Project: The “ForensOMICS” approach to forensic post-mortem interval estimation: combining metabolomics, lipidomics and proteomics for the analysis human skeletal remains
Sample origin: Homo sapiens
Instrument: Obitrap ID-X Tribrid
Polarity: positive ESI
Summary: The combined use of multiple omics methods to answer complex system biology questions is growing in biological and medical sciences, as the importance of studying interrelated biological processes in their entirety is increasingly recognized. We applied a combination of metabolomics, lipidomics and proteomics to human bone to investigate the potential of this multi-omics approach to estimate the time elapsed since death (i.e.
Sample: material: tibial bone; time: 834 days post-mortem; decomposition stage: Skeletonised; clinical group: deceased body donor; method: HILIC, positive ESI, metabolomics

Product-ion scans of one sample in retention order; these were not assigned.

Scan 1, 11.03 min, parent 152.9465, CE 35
	{130.016, 100%}
	{100.028, 84%}
	{71.029, 83%}
	{54.003, 79%}

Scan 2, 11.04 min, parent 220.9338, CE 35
	{141.090, 28%}
	{117.069, 28%}
	{113.108, 31%}
	{106.120, 25%}
	{90.976, 100%}
	{81.938, 28%}
	{58.065, 33%}

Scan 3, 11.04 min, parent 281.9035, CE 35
	{155.938, 50%}
	{90.976, 100%}
	{77.887, 44%}

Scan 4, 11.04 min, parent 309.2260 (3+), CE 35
	{532.653, 49%}
	{525.617, 46%}
	{512.764, 45%}
	{284.414, 46%}
	{220.083, 39%}
	{212.770, 37%}
	{191.861, 38%}
	{189.196, 44%}
	{178.748, 38%}
	{173.463, 69%}
	{147.385, 48%}
	{147.376, 54%}
	{147.366, 60%}
	{147.357, 100%}
	{147.346, 38%}
	{147.337, 42%}
	{147.329, 36%}
	{127.916, 31%}
	{125.689, 31%}
	{118.442, 28%}
	{107.331, 30%}
	{98.377, 29%}

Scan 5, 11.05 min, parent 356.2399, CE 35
	{356.240, 100%}
	{339.213, 13%}
	{268.175, 13%}
	{258.731, 10%}
	{211.155, 21%}
	{140.081, 12%}
	{110.906, 9%}
	{90.976, 13%}
	{72.014, 9%}
	{70.065, 24%}
	{66.886, 9%}

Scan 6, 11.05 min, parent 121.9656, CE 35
	{107.175, 71%}
	{104.566, 64%}
	{94.065, 100%}
	{74.756, 62%}
	{66.494, 62%}
	{50.504, 73%}

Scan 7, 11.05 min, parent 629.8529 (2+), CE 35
	{842.450, 26%}
	{768.979, 26%}
	{629.849, 91%}
	{595.340, 26%}
	{529.532, 25%}
	{221.163, 23%}
	{183.730, 19%}
	{173.459, 100%}
	{168.369, 19%}
	{157.464, 18%}
	{150.349, 18%}
	{144.072, 19%}
	{138.429, 18%}
	{132.386, 17%}
	{128.063, 15%}
	{127.800, 17%}
	{127.087, 16%}
	{125.005, 15%}
	{120.013, 18%}
	{117.963, 17%}
	{113.195, 15%}

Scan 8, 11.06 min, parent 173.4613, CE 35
	{173.459, 100%}
	{121.335, 12%}
	{105.545, 12%}
	{80.392, 12%}
	{73.631, 12%}
	{73.381, 11%}
	{57.170, 12%}
	{55.255, 15%}
	{51.897, 11%}

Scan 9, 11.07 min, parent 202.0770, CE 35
	{202.077, 100%}
	{194.069, 3%}
	{191.979, 3%}
	{187.166, 3%}
	{182.139, 3%}
	{182.086, 3%}
	{69.030, 3%}
	{57.049, 4%}
	{56.989, 3%}

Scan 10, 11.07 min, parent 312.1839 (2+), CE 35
	{586.458, 20%}
	{586.396, 19%}
	{515.608, 21%}
	{411.824, 20%}
	{206.832, 17%}
	{200.470, 18%}
	{173.467, 46%}
	{173.458, 100%}
	{147.697, 19%}
	{139.570, 20%}
	{138.118, 20%}
	{123.158, 20%}
	{103.361, 22%}
	{96.556, 20%}
	{93.426, 17%}
	{92.865, 19%}
	{83.494, 21%}

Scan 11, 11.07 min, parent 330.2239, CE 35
	{330.224, 100%}
	{308.744, 26%}
	{304.800, 27%}
	{211.118, 44%}
	{108.908, 31%}
	{98.984, 89%}

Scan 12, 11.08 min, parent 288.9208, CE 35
	{220.935, 24%}
	{171.137, 30%}
	{90.976, 100%}
	{57.070, 41%}

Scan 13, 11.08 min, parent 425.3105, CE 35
	{399.997, 44%}
	{381.026, 49%}
	{333.666, 51%}
	{320.802, 46%}
	{310.334, 54%}
	{288.921, 100%}
	{156.156, 47%}
	{138.103, 44%}
	{90.976, 97%}
	{73.938, 46%}
	{70.065, 93%}

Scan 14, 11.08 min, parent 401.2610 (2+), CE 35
	{597.306, 41%}
	{401.261, 100%}
	{343.366, 40%}
	{275.496, 30%}
	{263.233, 28%}
	{228.171, 33%}
	{173.460, 83%}
	{160.264, 24%}
	{147.381, 25%}
	{147.372, 42%}
	{147.363, 58%}
	{147.354, 68%}
	{147.346, 38%}
	{147.337, 27%}
	{125.123, 29%}
	{117.967, 22%}
	{104.572, 20%}
	{97.153, 15%}
	{90.561, 16%}
	{89.059, 35%}

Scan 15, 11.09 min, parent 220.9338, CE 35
	{165.868, 27%}
	{118.041, 39%}
	{117.069, 53%}
	{90.976, 100%}
	{90.046, 29%}
	{59.073, 41%}
	{58.065, 76%}

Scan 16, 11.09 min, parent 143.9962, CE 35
	{102.991, 82%}
	{99.899, 76%}
	{98.096, 100%}
	{97.855, 75%}

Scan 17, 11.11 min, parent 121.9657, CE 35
	{93.057, 76%}
	{71.063, 64%}
	{62.062, 100%}

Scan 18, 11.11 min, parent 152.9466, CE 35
	{144.380, 86%}
	{142.503, 75%}
	{138.187, 76%}
	{135.367, 78%}
	{102.736, 82%}
	{102.104, 74%}
	{98.463, 100%}
	{67.029, 83%}

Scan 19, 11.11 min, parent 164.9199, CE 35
	{147.388, 39%}
	{147.379, 38%}
	{147.368, 37%}
	{147.360, 100%}
	{147.349, 85%}
	{147.341, 62%}
	{146.455, 48%}
	{121.811, 50%}
	{114.623, 43%}
	{89.572, 40%}
	{88.086, 40%}
	{72.340, 41%}
	{57.000, 46%}
	{54.977, 40%}

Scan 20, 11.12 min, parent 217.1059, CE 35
	{217.104, 100%}
	{190.891, 35%}
	{155.070, 91%}
	{121.007, 41%}
	{92.944, 41%}
	{86.942, 42%}
	{80.947, 81%}
	{65.979, 45%}

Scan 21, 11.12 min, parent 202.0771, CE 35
	{202.077, 100%}
	{173.458, 9%}
	{97.195, 4%}
	{89.641, 3%}
	{81.098, 4%}
	{65.257, 3%}
	{63.603, 3%}
	{61.023, 4%}

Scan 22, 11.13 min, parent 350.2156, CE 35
	{350.216, 100%}
	{344.848, 19%}
	{209.816, 19%}
	{151.096, 27%}
	{90.976, 43%}
	{80.067, 17%}

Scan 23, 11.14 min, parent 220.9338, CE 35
	{191.789, 22%}
	{103.087, 18%}
	{90.976, 100%}
	{72.049, 21%}
	{58.065, 27%}

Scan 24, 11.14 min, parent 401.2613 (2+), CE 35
	{527.351, 27%}
	{446.498, 19%}
	{401.261, 58%}
	{376.699, 18%}
	{372.879, 19%}
	{289.909, 20%}
	{224.670, 19%}
	{216.673, 17%}
	{177.386, 19%}
	{175.365, 18%}
	{173.633, 17%}
	{173.467, 31%}
	{173.458, 100%}
	{159.338, 16%}
	{157.295, 16%}
	{138.960, 15%}
	{133.691, 15%}
	{133.085, 25%}
	{127.782, 14%}
	{125.972, 14%}
	{112.522, 14%}
	{89.059, 16%}

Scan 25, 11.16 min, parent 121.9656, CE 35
	{93.057, 100%}
	{91.870, 56%}
	{80.049, 66%}
	{58.059, 60%}

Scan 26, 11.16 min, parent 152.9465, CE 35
	{137.293, 87%}
	{137.209, 80%}
	{128.775, 83%}
	{110.511, 83%}
	{100.407, 91%}
	{89.573, 83%}
	{83.929, 82%}
	{73.256, 100%}
	{71.763, 86%}
	{69.475, 86%}
	{64.778, 81%}
	{62.227, 78%}
	{58.781, 83%}
	{57.909, 99%}

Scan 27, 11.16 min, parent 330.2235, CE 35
	{330.223, 100%}
	{285.004, 15%}
	{216.863, 16%}
	{215.919, 13%}
	{114.102, 31%}
	{105.870, 17%}
	{98.984, 27%}
	{79.930, 18%}
	{72.080, 25%}
	{66.928, 14%}

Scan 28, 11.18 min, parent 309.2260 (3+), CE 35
	{778.013, 76%}
	{298.218, 73%}
	{227.188, 55%}
	{212.573, 57%}
	{198.370, 64%}
	{191.541, 50%}
	{190.125, 52%}
	{183.229, 51%}
	{181.791, 53%}
	{173.464, 93%}
	{173.457, 68%}
	{167.790, 58%}
	{147.415, 49%}
	{147.406, 57%}
	{147.379, 47%}
	{147.369, 64%}
	{147.360, 100%}
	{147.351, 78%}
	{147.341, 52%}
	{147.331, 71%}
	{134.071, 43%}
	{107.326, 41%}

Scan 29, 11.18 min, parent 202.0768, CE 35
	{202.077, 100%}
	{178.992, 3%}
	{143.885, 3%}
	{117.028, 3%}

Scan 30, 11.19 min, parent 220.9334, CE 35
	{151.006, 28%}
	{137.077, 26%}
	{90.976, 100%}
	{58.065, 37%}

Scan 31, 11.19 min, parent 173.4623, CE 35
	{132.887, 82%}
	{124.073, 85%}
	{106.042, 96%}
	{59.999, 97%}
	{55.916, 97%}
	{53.048, 76%}
	{52.020, 78%}
	{51.903, 100%}

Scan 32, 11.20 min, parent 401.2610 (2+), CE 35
	{710.060, 13%}
	{646.370, 12%}
	{453.964, 11%}
	{401.261, 100%}
	{200.787, 11%}
	{182.343, 10%}
	{173.460, 87%}
	{166.196, 9%}
	{157.369, 9%}
	{155.090, 9%}
	{141.072, 8%}
	{135.259, 8%}
	{133.085, 9%}
	{132.368, 9%}
	{121.354, 7%}
	{115.456, 9%}
	{113.750, 8%}
	{112.030, 9%}
	{112.005, 7%}
	{111.634, 8%}
	{99.692, 7%}
	{89.059, 14%}

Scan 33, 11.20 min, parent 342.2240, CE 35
	{342.224, 100%}
	{275.287, 38%}
	{129.102, 37%}
	{127.086, 37%}
	{119.029, 42%}
	{102.964, 40%}
	{70.065, 84%}
	{69.028, 40%}
	{64.956, 37%}

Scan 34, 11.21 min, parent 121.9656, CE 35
	{96.031, 63%}
	{93.057, 100%}
	{65.069, 62%}

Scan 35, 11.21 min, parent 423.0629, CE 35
	{365.105, 100%}
	{334.527, 16%}
	{284.111, 19%}
	{242.358, 16%}
	{221.632, 17%}
	{173.461, 44%}
	{147.376, 24%}
	{147.367, 28%}
	{147.358, 37%}
	{147.348, 25%}
	{147.341, 19%}
	{128.042, 18%}
	{102.241, 16%}
	{81.599, 16%}
	{78.387, 15%}

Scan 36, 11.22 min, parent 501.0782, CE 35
	{387.085, 9%}
	{365.105, 100%}
	{305.946, 7%}
	{256.039, 7%}
	{186.141, 7%}
	{175.132, 7%}
	{96.071, 7%}

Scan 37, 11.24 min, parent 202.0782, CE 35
	{202.077, 100%}
	{125.158, 4%}
	{66.024, 3%}

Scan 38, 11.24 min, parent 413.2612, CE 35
	{413.261, 100%}
	{293.701, 14%}
	{124.003, 14%}
	{114.849, 14%}
	{89.097, 14%}
	{70.065, 34%}

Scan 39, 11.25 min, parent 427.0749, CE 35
	{401.768, 66%}
	{261.027, 82%}
	{243.017, 100%}
	{201.007, 87%}
	{162.147, 64%}

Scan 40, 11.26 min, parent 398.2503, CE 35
	{398.250, 100%}
	{381.225, 18%}
	{370.688, 21%}
	{340.148, 16%}
	{326.256, 18%}
	{300.301, 17%}
	{253.127, 16%}
	{129.102, 24%}
	{110.056, 20%}
	{76.090, 17%}
	{70.065, 46%}

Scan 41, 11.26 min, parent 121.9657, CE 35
	{93.057, 100%}
	{80.049, 89%}

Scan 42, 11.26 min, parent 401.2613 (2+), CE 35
	{717.311, 19%}
	{593.852, 15%}
	{460.915, 20%}
	{401.261, 48%}
	{365.032, 18%}
	{302.714, 15%}
	{288.384, 16%}
	{268.282, 15%}
	{235.370, 16%}
	{230.414, 14%}
	{200.821, 14%}
	{176.960, 15%}
	{173.459, 100%}
	{169.166, 14%}
	{136.917, 13%}
	{128.756, 11%}
	{124.353, 12%}
	{115.398, 12%}
	{110.308, 10%}
	{104.056, 9%}
	{101.189, 9%}
	{89.059, 18%}

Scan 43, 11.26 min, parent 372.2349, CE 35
	{372.235, 100%}
	{106.957, 43%}
	{97.046, 40%}
	{89.059, 47%}
	{74.025, 40%}

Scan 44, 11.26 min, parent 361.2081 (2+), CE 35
	{690.285, 45%}
	{670.311, 40%}
	{520.187, 46%}
	{198.252, 49%}
	{173.458, 100%}
	{172.349, 46%}
	{147.415, 42%}
	{147.381, 41%}
	{147.372, 78%}
	{147.362, 95%}
	{147.354, 68%}
	{147.344, 63%}
	{147.335, 47%}
	{141.102, 47%}
	{131.410, 45%}
	{131.108, 43%}
	{129.430, 47%}
	{116.993, 40%}
	{114.974, 39%}
	{111.024, 44%}
	{85.866, 43%}
	{82.393, 44%}

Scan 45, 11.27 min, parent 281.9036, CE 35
	{248.258, 46%}
	{163.208, 44%}
	{90.976, 100%}
	{78.992, 40%}

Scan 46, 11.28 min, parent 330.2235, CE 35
	{330.224, 100%}
	{313.198, 16%}
	{229.008, 17%}
	{145.927, 14%}
	{130.893, 14%}
	{129.102, 19%}
	{111.102, 15%}
	{98.993, 16%}
	{98.984, 42%}
	{72.080, 18%}
	{70.083, 14%}
	{70.065, 38%}

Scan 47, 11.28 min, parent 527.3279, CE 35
	{527.329, 100%}
	{460.736, 14%}
	{438.040, 12%}
	{233.012, 14%}
	{133.085, 18%}
	{129.102, 13%}
	{118.856, 12%}
	{89.059, 26%}
	{82.996, 14%}
	{73.028, 12%}

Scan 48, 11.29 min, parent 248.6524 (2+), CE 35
	{484.645, 13%}
	{425.586, 13%}
	{404.647, 15%}
	{399.246, 29%}
	{339.661, 13%}
	{328.207, 16%}
	{214.792, 13%}
	{203.812, 16%}
	{173.461, 71%}
	{165.754, 14%}
	{163.596, 12%}
	{137.232, 12%}
	{122.970, 12%}
	{121.722, 15%}
	{80.521, 11%}
	{73.311, 11%}
	{70.065, 100%}

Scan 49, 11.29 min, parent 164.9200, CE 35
	{159.939, 35%}
	{155.594, 39%}
	{152.410, 39%}
	{147.377, 40%}
	{147.369, 50%}
	{147.359, 100%}
	{147.350, 57%}
	{147.341, 61%}
	{147.333, 31%}
	{141.677, 36%}
	{90.417, 33%}
	{63.436, 32%}
	{58.946, 37%}

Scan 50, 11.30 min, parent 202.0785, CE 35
	{202.077, 100%}
	{173.458, 10%}
	{133.194, 3%}
	{132.087, 3%}
	{114.215, 3%}
	{105.431, 3%}
	{94.775, 4%}
	{86.844, 4%}
	{74.769, 4%}
	{73.193, 3%}

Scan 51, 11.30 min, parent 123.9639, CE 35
	{117.103, 100%}
	{68.917, 76%}

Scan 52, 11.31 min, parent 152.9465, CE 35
	{122.757, 80%}
	{87.870, 79%}
	{80.848, 92%}
	{60.694, 80%}
	{60.672, 76%}
	{58.878, 100%}
	{58.209, 76%}
	{55.014, 92%}
	{54.146, 78%}
	{51.447, 82%}

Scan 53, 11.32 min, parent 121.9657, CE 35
	{84.069, 94%}
	{57.969, 100%}

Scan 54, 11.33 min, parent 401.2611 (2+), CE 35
	{531.793, 18%}
	{282.179, 15%}
	{211.845, 13%}
	{174.919, 14%}
	{173.458, 100%}
	{171.641, 14%}
	{158.893, 13%}
	{151.723, 13%}
	{135.669, 11%}
	{133.085, 14%}
	{128.282, 11%}
	{126.998, 11%}
	{109.815, 8%}
	{106.621, 9%}
	{101.647, 9%}
	{99.672, 9%}
	{93.357, 8%}
	{89.059, 14%}

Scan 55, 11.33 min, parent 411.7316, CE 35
	{239.887, 44%}
	{203.174, 35%}
	{185.776, 38%}
	{120.124, 39%}
	{90.976, 82%}
	{87.044, 41%}
	{70.065, 100%}

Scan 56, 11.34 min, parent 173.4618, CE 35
	{173.463, 100%}
	{169.496, 34%}
	{148.028, 33%}
	{141.667, 36%}
	{123.700, 32%}
	{118.587, 35%}
	{111.771, 32%}
	{101.180, 32%}
	{96.549, 36%}
	{93.162, 35%}
	{92.197, 34%}
	{89.674, 34%}
	{73.774, 32%}

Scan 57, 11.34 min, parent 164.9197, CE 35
	{164.920, 100%}
	{163.157, 69%}
	{122.843, 70%}
	{82.098, 66%}
	{62.981, 73%}
	{61.994, 60%}
	{55.047, 61%}

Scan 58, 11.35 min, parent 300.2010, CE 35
	{284.169, 38%}
	{226.910, 42%}
	{226.898, 38%}
	{198.148, 39%}
	{165.056, 35%}
	{164.920, 78%}
	{162.001, 33%}
	{124.049, 40%}
	{118.036, 36%}
	{86.060, 100%}
	{83.894, 36%}
	{77.044, 38%}
	{65.069, 33%}

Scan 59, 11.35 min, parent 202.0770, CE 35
	{202.077, 100%}
	{193.785, 3%}
	{162.800, 3%}
	{148.010, 3%}
	{143.823, 3%}
	{131.168, 3%}
	{117.007, 3%}
	{102.091, 3%}
	{74.053, 3%}

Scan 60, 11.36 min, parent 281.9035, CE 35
	{101.043, 40%}
	{90.976, 100%}
	{78.062, 39%}
	{68.094, 55%}
